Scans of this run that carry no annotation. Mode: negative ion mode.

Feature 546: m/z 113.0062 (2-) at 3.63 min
# mass/charge	Height
68.9947	999

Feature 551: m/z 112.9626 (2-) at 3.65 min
# mass/charge	Height
68.9947	999

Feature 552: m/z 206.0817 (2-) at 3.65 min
# mass/charge	Height
58.0288	153
70.0287	103
91.0541	84
147.0446	210
164.0712	999
206.0820	737

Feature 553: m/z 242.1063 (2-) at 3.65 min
# mass/charge	Height
79.9563	21
96.9591	236
242.1074	999

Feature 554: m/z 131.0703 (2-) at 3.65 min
# mass/charge	Height
69.0335	61
85.0649	841
113.0599	22
131.0706	999

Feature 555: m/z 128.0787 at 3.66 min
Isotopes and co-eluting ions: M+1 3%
# mass/charge	Height
128.0791	999

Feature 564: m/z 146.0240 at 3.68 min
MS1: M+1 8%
# mass/charge	Height
146.0241	999

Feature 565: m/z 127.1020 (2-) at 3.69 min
# mass/charge	Height
127.0757	999

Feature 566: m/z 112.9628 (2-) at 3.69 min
# mass/charge	Height
68.9947	999

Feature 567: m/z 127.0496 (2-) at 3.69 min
# mass/charge	Height
127.0757	999

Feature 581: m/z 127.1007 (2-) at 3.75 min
# mass/charge	Height
127.0757	999

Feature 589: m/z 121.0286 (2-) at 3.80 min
# mass/charge	Height
92.0252	17
93.0336	22
95.0124	6
108.0208	25
121.0287	999

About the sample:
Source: Homo sapiens
Acquired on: Thermo Q Exactive HF hybrid Orbitrap
Clinical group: peanut allergic
Material: feces
Time: infancy
Sample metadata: allergic infant: Allergic infant; chromatography: HILIC; SeQuant ZIC-pHILIC (150 x 2.1 mm,5um)
Title: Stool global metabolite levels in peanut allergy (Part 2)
